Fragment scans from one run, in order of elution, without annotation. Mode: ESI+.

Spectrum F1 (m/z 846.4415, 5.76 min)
119.0861	27
135.0811	10
281.1387	7
415.2115	23
416.2151	7
437.1938	100
438.1974	9

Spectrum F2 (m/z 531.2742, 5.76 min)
119.0859	100
120.0895	11
133.0653	15
135.0807	4
263.1277	9
437.1916	5

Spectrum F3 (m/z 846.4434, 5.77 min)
119.0862	26
135.0809	10
281.1395	6
415.2124	19
416.2161	5
437.1942	100
438.1980	9

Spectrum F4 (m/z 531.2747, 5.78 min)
91.0556	3
119.0862	100
120.0894	12
133.0654	13
135.0811	6
263.1267	7
437.1945	12
438.1953	4

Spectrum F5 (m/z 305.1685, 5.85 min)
119.0875	4
132.0667	4
163.0327	7
164.0404	96
165.0491	100
166.0414	8
305.1693	43

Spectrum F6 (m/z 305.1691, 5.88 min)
149.1302	3
163.0327	11
164.0408	76
165.0486	100
166.0504	13
305.1692	30

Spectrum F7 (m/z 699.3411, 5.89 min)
137.0562	6
193.0354	6
269.0762	7
437.1915	100
438.1971	39
537.2883	11

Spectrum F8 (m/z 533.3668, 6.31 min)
249.1154	3
531.2828	3
533.3652	100

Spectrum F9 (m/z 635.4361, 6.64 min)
153.0555	4
311.1459	4
377.1891	3
635.4372	100

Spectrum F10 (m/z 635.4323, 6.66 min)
281.1421	3
633.3608	9
635.4355	100

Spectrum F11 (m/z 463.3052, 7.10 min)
123.0816	4
164.9234	3
179.1064	3
193.0180	3
216.0870	2
343.2228	6
345.2392	11
347.2414	3
461.3177	3
463.3024	100

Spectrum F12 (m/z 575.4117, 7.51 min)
137.0580	3
237.1095	3
351.1722	2
573.4103	2
575.4134	100

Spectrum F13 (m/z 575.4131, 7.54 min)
123.0435	12
137.0609	7
181.0811	9
237.1077	7
343.2162	6
575.4136	100

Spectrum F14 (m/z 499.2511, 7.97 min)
109.0679	37
123.0429	99
137.0575	100
151.0748	57
181.0822	45
193.0879	46
195.0989	73
209.0796	69
237.1126	41
239.0958	38
251.1199	35
279.1171	42
295.1533	41
309.1712	60
311.1426	37
497.2318	44

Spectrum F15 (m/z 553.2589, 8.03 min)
80.9532	6
123.0867	9
137.0585	7
179.0702	7
181.0824	9
193.0862	12
203.0299	6
210.0829	7
223.0930	6
235.1292	6
237.1103	9
295.1510	8
309.1292	7
365.1896	9
419.1899	8
550.3538	10
550.6290	10
551.2833	9
551.3449	6
551.6205	9
553.2566	100

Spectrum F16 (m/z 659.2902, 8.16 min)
123.0421	11
181.0839	4
211.0936	5
271.1140	4
295.1593	4
335.1619	4
659.2874	100

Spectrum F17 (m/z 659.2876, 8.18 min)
197.0785	11
255.1206	5
309.1320	5
325.1752	5
657.3508	5
659.2880	100

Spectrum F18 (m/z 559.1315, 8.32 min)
123.0393	6
179.0729	7
181.0856	8
197.0787	6
209.0787	9
211.0923	6
223.0649	7
225.0559	7
227.0425	6
237.1079	10
255.1211	7
265.1056	6
269.1378	12
287.0042	6
295.1465	6
301.0643	9
311.1456	7
357.0656	11
358.0704	8
369.1877	10
557.2975	5
559.1310	100

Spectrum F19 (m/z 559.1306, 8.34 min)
123.0381	6
137.0555	7
181.0819	6
184.8896	8
193.0844	5
195.1042	5
209.0754	6
211.1002	6
223.0986	10
237.1108	6
255.1233	10
271.0978	7
299.0592	5
301.0641	6
313.1665	6
557.3592	5
557.4420	7
559.1317	100

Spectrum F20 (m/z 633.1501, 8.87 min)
123.0823	3
137.0591	3
181.0860	4
184.8926	4
197.0789	7
209.0319	4
209.0850	5
223.0946	4
224.0683	3
225.0566	5
233.1237	3
238.1098	4
255.1216	3
295.1436	4
299.0611	4
301.0612	3
311.1437	4
313.1299	3
333.1645	3
351.1656	3
355.0694	4
356.0736	5
357.0704	7
359.0306	5
361.0281	3
631.3125	3
631.4324	3
631.4915	4
633.1496	100

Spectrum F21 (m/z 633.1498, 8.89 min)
123.0443	3
137.0567	3
167.0549	3
183.0647	3
193.0816	2
197.0782	4
209.0794	3
223.0671	4
237.1116	4
239.0886	2
255.1210	5
266.9987	2
277.1429	3
279.1587	4
285.0086	4
287.0128	3
295.1584	2
299.0652	2
300.0664	3
313.1620	2
325.1594	3
329.1544	2
329.2382	2
341.1552	2
351.1807	2
355.0717	4
356.0736	5
357.0696	8
358.0705	3
363.2505	2
387.2035	3
431.0872	2
631.3497	3
631.4409	3
631.5089	3
633.1490	100

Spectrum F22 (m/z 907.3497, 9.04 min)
123.0443	4
137.0572	8
209.0755	4
253.1416	4
267.1208	5
381.1898	5
495.2253	4
907.3535	100

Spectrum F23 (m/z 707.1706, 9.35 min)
123.0429	6
124.0872	4
137.0576	3
197.0795	5
223.0658	5
225.0629	3
237.1080	8
237.1414	4
239.0917	3
254.8210	3
267.1210	4
281.1401	4
285.0123	3
297.1306	3
299.0646	3
311.1545	5
323.1430	5
326.1754	3
333.1825	4
343.1692	4
355.0648	3
356.0724	6
357.0632	10
358.1613	3
361.0186	3
364.1900	3
371.1019	3
373.0897	3
385.1783	3
400.2046	5
401.1841	4
403.1663	3
443.2300	3
705.3668	5
705.5131	3
707.1688	100

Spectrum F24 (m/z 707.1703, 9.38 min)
91.0567	2
123.0391	2
137.0564	2
137.0957	2
196.8644	2
197.0809	2
209.0812	3
223.0959	2
224.0695	2
225.0572	3
251.0885	2
251.1240	2
255.1197	3
271.1163	2
287.0029	2
295.1559	2
299.0690	3
301.0659	3
307.1553	2
311.1454	2
321.1713	2
341.0154	2
343.1662	3
355.0695	4
356.0732	5
357.0664	9
359.0337	2
360.0213	2
361.0289	2
367.1753	2
373.0974	4
381.1947	2
391.2091	2
705.3889	3
705.5176	2
707.1681	100

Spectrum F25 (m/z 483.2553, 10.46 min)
121.0636	11
123.0418	47
137.0568	20
163.0736	14
177.0880	21
179.0675	26
179.1031	19
181.0837	42
193.0839	29
195.0987	42
197.0806	14
209.0796	31
209.1155	14
221.1136	17
223.0955	20
235.1320	25
237.1100	100
238.1177	9
251.1249	17
253.1019	14
255.1184	13
263.1277	13
267.1208	15
279.1199	10
283.1166	9
293.1364	16
293.1730	13
295.1515	37
296.1535	10
309.1359	12
309.1683	16
311.1473	19
323.1478	9
351.1778	19
481.2446	35
483.2549	34

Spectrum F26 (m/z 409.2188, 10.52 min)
121.0627	8
123.0401	18
151.0750	8
163.0776	9
164.0852	7
165.0511	21
177.0895	22
179.0683	81
179.1054	30
181.0847	25
191.0655	10
193.0801	11
195.0977	24
205.0850	9
209.0811	7
221.1174	12
223.0927	49
233.1178	14
235.0928	15
235.1326	23
237.1095	100
238.1113	23
277.1403	12
279.1591	10
281.1379	7
291.1591	13
293.1359	17
295.1489	11
323.1834	8
349.1617	13
349.1953	24
351.1771	41
389.1939	8
407.1671	13
407.2052	28
409.2197	51

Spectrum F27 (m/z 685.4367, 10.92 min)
123.0429	3
137.0576	5
179.0676	1
179.1050	1
181.0837	3
183.0648	1
193.0852	2
195.0984	1
197.0779	1
209.0781	2
223.0925	1
237.1101	3
251.0904	1
251.1228	1
253.1048	1
253.1411	1
267.1236	1
269.1362	1
295.1146	1
295.1556	1
307.1508	1
309.1752	1
311.1458	2
323.1466	3
325.1641	2
329.1572	1
351.1799	1
367.1722	1
369.1940	2
381.1907	1
383.1950	1
385.1748	1
437.2171	1
683.3375	1
683.4124	2
685.4360	100

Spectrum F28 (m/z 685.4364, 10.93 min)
121.0661	1
123.0425	3
137.0571	3
177.0885	1
181.0816	1
183.0626	1
193.0843	1
195.0976	2
197.0788	3
207.0968	1
209.0779	3
211.0920	1
221.1146	1
237.1120	3
251.1237	1
253.1065	1
255.1198	2
267.1179	1
281.1423	1
295.1522	2
309.1332	1
309.1735	1
311.1481	2
321.1696	1
323.1469	1
325.1619	1
329.1586	2
339.1395	1
351.1784	1
353.1899	1
355.1726	1
367.1698	1
369.1871	2
409.2165	1
683.4420	1
685.4362	100

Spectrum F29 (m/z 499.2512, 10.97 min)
90.9783	20
121.0620	18
123.0423	78
132.9894	15
137.0589	40
165.0517	18
177.0879	25
179.0681	25
179.1061	26
181.0836	40
191.0703	13
193.0844	34
195.0983	45
197.0779	29
209.0780	27
211.0927	15
221.1149	12
223.0950	40
235.1335	22
237.1098	100
238.1142	20
251.1291	32
253.1045	23
253.1395	15
255.1190	35
267.1214	29
293.1715	16
295.1521	43
309.1276	12
309.1646	35
311.1456	23
325.1608	21
367.1734	13
369.1886	20
497.2688	44
499.2522	22

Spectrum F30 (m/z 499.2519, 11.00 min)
121.0636	13
123.0423	100
124.0466	11
125.0210	14
137.0599	19
163.0725	11
164.0790	12
165.0528	12
177.0882	14
179.0695	33
179.1058	27
181.0839	60
183.0637	20
193.0845	34
195.0998	31
196.1035	12
197.0791	44
209.0788	23
223.0938	31
235.1315	28
237.1108	78
239.1240	12
251.1245	22
255.1212	16
277.1440	11
279.1226	15
293.1334	16
295.1498	27
296.1581	13
309.1671	32
311.1495	13
325.1609	12
351.1771	11
369.1829	17
497.2704	23
499.2534	31

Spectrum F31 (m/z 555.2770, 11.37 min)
123.0417	100
137.0567	25
156.9887	18
163.0753	16
179.0675	36
179.1025	21
181.0846	57
191.0665	15
193.0845	39
195.0996	57
197.0813	29
209.0793	17
211.0928	20
216.9211	22
221.1123	21
223.0970	18
235.1333	34
237.1089	91
251.1253	39
253.1022	32
253.1364	17
255.1212	19
265.1377	15
293.1373	16
295.1512	44
307.1512	16
309.1709	25
311.1449	35
323.1436	16
325.1616	18
365.1921	26
367.1721	25
369.1849	20
552.6364	33
553.2942	49
553.3817	17

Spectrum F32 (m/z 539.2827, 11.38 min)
123.0418	14
137.0582	7
139.0732	6
163.0730	6
179.0662	5
181.0826	13
182.0900	4
195.0991	11
207.1007	5
209.0795	9
223.0951	6
235.1311	8
237.1111	16
251.0885	4
251.1249	8
253.1028	4
267.1160	4
269.1375	4
277.1392	4
281.2954	19
282.2795	100
283.2829	16
284.2891	4
293.1365	4
295.1191	5
295.1530	16
297.1350	5
299.3055	18
309.1700	4
325.1616	4
351.1724	5
409.2168	5
537.2548	11
537.3392	4
537.5296	4
539.2888	7

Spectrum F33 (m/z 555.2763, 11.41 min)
123.0407	57
137.0570	42
158.9626	16
163.0734	21
164.0785	15
179.0668	19
181.0838	50
193.0823	40
195.0981	36
197.0792	24
209.0790	39
211.0945	23
216.9195	21
221.1142	22
223.0924	23
226.9528	17
235.1308	16
237.1102	100
251.1222	32
253.1042	21
255.1209	33
267.1176	23
269.1344	25
277.1414	20
295.1536	47
297.1326	16
307.1552	21
309.1672	40
311.1447	21
311.1839	29
351.1733	18
367.1752	15
425.2159	19
552.6349	38
553.2909	53
555.2812	25

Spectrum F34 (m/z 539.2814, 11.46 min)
123.0411	31
137.0590	15
163.0725	11
177.0895	11
179.0673	12
181.0846	35
193.0844	18
195.1005	22
197.0791	15
209.0798	9
223.0950	15
235.1306	26
237.1113	49
238.1137	9
251.1249	13
252.1278	10
253.1017	10
267.1210	9
279.1584	13
281.1362	12
281.2912	9
282.2804	100
283.2832	28
291.1555	12
293.1370	11
295.1156	12
295.1527	33
299.3073	20
309.1673	19
323.1435	11
351.1744	10
409.2191	9
411.2308	8
537.2640	30
537.5344	8
539.2855	17

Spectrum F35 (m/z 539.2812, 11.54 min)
123.0424	46
137.0592	23
158.9656	16
179.0673	24
181.0829	30
193.0837	33
195.1000	29
197.0809	31
209.0789	29
223.0940	18
235.1321	24
237.1104	59
238.1140	13
239.1242	13
249.1046	15
251.1260	25
253.1074	18
253.1420	15
255.1198	16
265.1034	16
277.1407	15
279.1513	13
281.2952	21
282.2809	100
283.1167	12
283.2836	28
291.1223	12
291.1556	15
293.1350	25
295.1523	30
299.3043	17
309.1671	12
311.1543	14
351.1789	22
537.2658	36
539.2811	32

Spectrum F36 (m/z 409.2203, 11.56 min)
123.0414	40
125.0209	14
161.0992	9
163.0731	15
163.1103	12
177.0880	24
179.0678	79
179.1050	26
181.0845	10
193.0831	15
195.0983	28
203.1049	9
205.0456	12
205.0798	9
209.0792	11
221.1138	17
223.0937	30
235.1342	14
237.1092	100
251.1289	10
277.1424	14
279.1248	9
291.1588	14
293.1349	19
293.1676	9
295.1515	17
335.1803	19
337.1952	9
347.1843	9
349.1580	18
349.2000	19
350.1613	10
351.1786	43
407.2056	41
407.2390	20
409.2190	55

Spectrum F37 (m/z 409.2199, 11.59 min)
121.0644	16
123.0421	62
163.0739	25
177.0878	16
179.0690	77
179.1041	19
181.0861	25
183.0656	15
195.1003	45
197.0798	16
205.0487	13
205.0809	13
209.0801	37
219.0972	14
221.1152	22
223.0946	35
235.1277	15
237.1103	100
238.1149	14
251.1246	14
277.1416	14
281.1337	13
283.1083	12
291.1570	17
293.1343	22
293.1745	15
295.1524	23
307.1579	11
341.1616	12
349.1580	20
349.1977	27
351.1763	33
407.2002	35
407.2392	14
407.2693	13
409.2165	81

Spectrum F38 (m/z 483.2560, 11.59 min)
121.0623	22
123.0421	84
137.0584	34
163.0727	18
177.0875	16
179.0670	31
179.1045	18
181.0829	67
193.0824	38
195.1002	46
197.0786	14
209.0795	28
209.1145	17
221.1149	19
223.0964	28
235.0933	18
235.1343	15
237.1086	100
239.0888	16
249.1080	16
251.1247	43
253.1054	21
255.1217	19
267.1214	21
293.1378	22
295.1528	45
296.1558	21
309.1307	13
309.1716	14
335.1804	12
351.1761	29
353.1950	12
421.2149	12
481.2378	23
481.2662	21
483.2536	42

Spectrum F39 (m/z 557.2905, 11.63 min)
90.9771	20
123.0433	85
132.9883	26
139.0718	22
158.9644	30
163.0717	31
179.0702	31
179.1043	22
181.0839	61
193.0821	37
195.0963	34
197.0782	43
209.0794	42
211.0935	29
216.9239	26
221.1133	21
223.0928	22
226.9532	25
235.1304	30
237.1106	100
251.1267	38
253.1041	32
253.1420	35
255.1205	39
267.1198	28
269.1357	23
281.1375	23
283.1151	22
295.1541	39
309.1679	32
311.1477	46
313.1674	19
367.2075	22
427.2287	22
555.3083	44
557.2960	57

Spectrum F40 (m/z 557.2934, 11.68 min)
121.0632	18
123.0414	88
137.0569	45
158.9648	31
163.0712	18
177.0892	23
179.0658	31
181.0846	82
193.0860	35
195.1004	53
197.0800	33
209.0775	32
211.0938	17
223.0969	34
226.9512	40
235.1295	30
237.1105	100
239.1264	21
251.0915	19
251.1259	44
253.1069	17
255.1196	25
277.1468	24
293.1731	31
295.1498	74
309.1669	36
311.1472	38
325.1615	22
367.2101	21
369.1917	22
383.2040	26
425.2180	21
427.2257	22
555.2728	30
555.3094	40
557.2855	46

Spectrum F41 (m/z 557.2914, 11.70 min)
123.0432	100
132.9868	25
137.0569	47
158.9635	38
177.0885	45
179.0693	32
181.0840	77
193.0838	36
195.0983	73
197.0782	49
197.1117	25
209.0768	55
209.1185	27
211.0959	46
223.0934	33
226.9525	32
235.1304	45
237.1108	80
239.0889	40
251.1279	69
255.1200	47
267.1196	28
279.1605	25
295.1117	26
295.1512	48
309.1357	27
309.1601	35
311.1469	39
313.1591	26
351.1809	35
353.1971	53
369.1896	34
425.2147	33
427.2273	31
555.3094	44
557.2986	60

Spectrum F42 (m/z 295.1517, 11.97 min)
90.9767	36
123.0414	18
137.0584	8
158.1949	5
158.9637	12
163.0708	4
178.0923	3
179.0681	100
180.0704	10
181.0831	5
186.2237	5
193.0887	4
195.0993	27
196.1006	4
207.0972	7
221.1177	5
223.0950	3
235.0934	29
235.1301	5
237.1087	99
238.1118	14
239.1144	5
249.1066	4
263.1257	4
293.1335	11
293.1752	9
295.1534	20

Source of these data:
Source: Diceros bicornis
MS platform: maXis
Preparation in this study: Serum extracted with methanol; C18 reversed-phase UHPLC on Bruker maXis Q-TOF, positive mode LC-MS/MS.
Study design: Serum metabolomes of three rhinoceros species (black, greater one-horned, southern white) were profiled by untargeted LC-MS/MS. Serum was analysed undigested and after in vitro digestion, with blanks, pools and standards as controls.
Sample: material: serum; extract: methanol; treatment: undigested
Title: SD Zoo - Rhino serum - 2020
